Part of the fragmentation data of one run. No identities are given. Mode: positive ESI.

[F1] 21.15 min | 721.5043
strong, 15-100%: 184.0732 185.0762 280.2996 | weak, 0-15%: 111.8550 178.8737 186.0778 189.7930 205.1419 238.9085 371.4428 510.0219 532.1443 595.1927 653.7123 655.8420 670.8483 694.6791

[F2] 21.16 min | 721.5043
strong, 15-100%: 184.0493 185.2304 597.6967 | weak, 0-15%: 186.1504 269.3390 283.3101 340.2218 349.4295 383.9970 412.4565 421.4117 429.2801 465.2473 479.2683 490.3587 495.3625 523.6013 531.4253 553.2906 575.4918 579.7363 580.7068 587.4791 596.6689 645.5963 647.5441 656.5323 661.6135 663.5859 665.4748 675.7508 679.9315 685.4315 687.6946 698.8914 703.6503

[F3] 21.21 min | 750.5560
strong, 15-100%: 184.1049 185.1150 390.3182 625.6212 626.6158 | weak, 0-15%: 186.1207 359.3717 364.3060 387.4305 392.3990 663.5726 706.6815 707.6422 732.6323

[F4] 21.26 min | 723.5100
strong, 15-100%: 598.6259 599.5674 625.6536 663.5911 664.4989 705.5933 706.5680 | weak, 0-15%: 184.0885 185.0830 186.1457 187.1495 291.1339 321.2465 323.1851 405.4570 467.4258 470.4142 479.5134 493.3914 524.8881 535.2886 576.5820 577.5624 582.5976 593.4519 603.6859 606.9592 608.5533 635.3879 646.5466 662.0101 662.9113 665.6126 677.5100 680.5942 714.7964

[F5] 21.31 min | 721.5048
strong, 15-100%: 184.0731 185.0767 | weak, 0-15%: 124.9997 186.0773

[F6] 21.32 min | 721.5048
strong, 15-100%: 184.0448 185.0547 | weak, 0-15%: 186.0792 480.4734 481.3970 482.4302 591.5153 597.5579 661.4236 663.6282 703.4854

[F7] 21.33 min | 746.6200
strong, 15-100%: 184.0583 605.5706 | weak, 0-15%: 185.0521 186.0995 603.5811 604.6076 727.7060 728.6610

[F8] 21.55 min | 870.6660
strong, 15-100%: 184.0729 308.0045 | weak, 0-15%: 111.8473 119.9121 146.9807 175.2207 189.8122 221.1651 239.8376 307.3129 399.3391 490.3643 514.2903 515.3036 605.1452 642.2494 655.8118

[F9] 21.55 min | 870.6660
strong, 15-100%: 490.3958 811.7191 812.7239 | weak, 0-15%: 184.0468 307.3119 462.3264 464.4034 491.3374 528.3542 540.3366 563.6929 572.4656 574.4995 685.7475 721.7795 728.3018 751.6304 785.7509 794.7751 810.1785 810.9868 852.4759 853.5225

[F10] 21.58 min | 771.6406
strong, 15-100%: 184.0681 711.6476 | weak, 0-15%: 185.0468 710.6785 712.6367 753.7461

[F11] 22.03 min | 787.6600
strong, 15-100%: 184.0279 185.0845 769.7184 | weak, 0-15%: 186.0796 727.6134 768.6969

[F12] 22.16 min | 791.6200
strong, 15-100%: 184.0731 185.0768 186.0775 | weak, 0-15%: 124.9997

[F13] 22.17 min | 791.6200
strong, 15-100%: 184.0791 185.0612 | weak, 0-15%: 186.0793 762.2062

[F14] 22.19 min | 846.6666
strong, 15-100%: 146.9816 184.0731 | weak, 0-15%: 102.8927 117.0643 142.9571 158.8792 188.1157 192.9867 221.0013 420.3277 487.4060 493.9570 536.1329 541.7708 545.6227 663.5657 787.5604 808.7641 816.1425

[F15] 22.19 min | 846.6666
strong, 15-100%: 787.6089 788.6462 | weak, 0-15%: 184.0820 504.4300 661.6938 705.6831 789.3750 816.4296 837.5092

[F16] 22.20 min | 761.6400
strong, 15-100%: 184.0538 185.0294 743.7499 | weak, 0-15%: 186.0610 743.0086

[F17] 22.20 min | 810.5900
strong, 15-100%: 146.9816 184.0731 605.5495 627.5309 751.5230 810.5972 | weak, 0-15%: 467.2522 625.5735 626.5742 750.5684

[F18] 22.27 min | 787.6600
strong, 15-100%: 184.0193 185.0589 769.7084 | weak, 0-15%: 186.1398 768.6766

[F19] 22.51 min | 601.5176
strong, 15-100%: 545.5187 601.5263 | weak, 0-15%: 135.1410 147.1435 149.1503 151.1311 161.2024 163.1575 177.1867 189.1842 245.2567 247.2719 263.2480 265.2334 301.2697 319.2849 321.3023 323.2832 335.2599 337.3112 339.3121 383.3039 419.3766 433.3805 440.4075 447.3791 475.3782 489.4521 491.5369 503.4379 505.4425 509.4882 517.5604 519.5623 527.5107 583.5302

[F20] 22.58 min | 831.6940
strong, 15-100%: 184.0632 | weak, 0-15%: 813.7087

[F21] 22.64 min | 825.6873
strong, 15-100%: 184.0669 766.6661 | weak, 0-15%: 185.0392 642.6454 765.7166 795.5405 796.4196 807.7702

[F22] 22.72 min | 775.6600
strong, 15-100%: 184.0733 185.0424 756.7886 | weak, 0-15%: 186.0547 757.7663

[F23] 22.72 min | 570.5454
strong, 15-100%: 225.2162 272.3047 299.2572 328.3664 | weak, 0-15%: 135.1172 137.1678 149.1295 496.5539 553.4475

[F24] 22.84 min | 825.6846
strong, 15-100%: 184.0544 765.7458 766.6976 807.7736 | weak, 0-15%: 764.7402 795.5456 796.5038

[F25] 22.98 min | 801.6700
strong, 15-100%: 184.0800 185.0736 | weak, 0-15%: 186.0791 782.8264 783.8011

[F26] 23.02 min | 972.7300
strong, 15-100%: 630.6624 954.7910 | weak, 0-15%: 546.4194 648.6928 667.7623 792.6890 810.8323 836.9213 912.7143 914.7592

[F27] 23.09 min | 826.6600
strong, 15-100%: 184.0354 826.6681 | weak, 0-15%: 185.0066 766.5864 767.6147 796.4539 797.3621

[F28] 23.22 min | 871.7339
strong, 15-100%: 633.5165 687.8647 688.6226 689.6257 812.7678 813.7615 841.7784 853.6972 854.7739 | weak, 0-15%: 423.4714 439.2714 524.0395 552.6378 556.9073 571.4272 572.6096 598.5928 600.1201 613.6351 631.9998 709.8884 739.4554 741.4327 747.4337 748.6180 768.7251 781.5867 783.7928 808.8271 809.8896 811.8922 828.6548 836.0222 837.7510 839.6432 843.0160

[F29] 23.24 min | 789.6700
strong, 15-100%: 184.0268 185.0145 770.7199 | weak, 0-15%: 186.0523 771.7023

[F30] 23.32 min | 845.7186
strong, 15-100%: 530.1346 530.9547 630.8128 816.0548 816.7584 827.6344 836.5525 837.3107 | weak, 0-15%: 184.0744 521.7262 534.5300 544.0222 605.7448 607.5990 612.7015 631.7245 632.7582 656.8094 662.7568 676.1640 683.4327 715.5139 745.7830 785.7272 786.6903 798.5563 806.9308 807.8773 809.7907 810.8083 817.4591 818.8206

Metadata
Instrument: LTQ Velos ETD
Preparation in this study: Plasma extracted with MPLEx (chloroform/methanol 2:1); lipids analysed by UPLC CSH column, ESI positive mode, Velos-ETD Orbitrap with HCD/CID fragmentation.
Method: LC-MS/MS lipidomics, positive mode
Run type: pooled QC
Dataset: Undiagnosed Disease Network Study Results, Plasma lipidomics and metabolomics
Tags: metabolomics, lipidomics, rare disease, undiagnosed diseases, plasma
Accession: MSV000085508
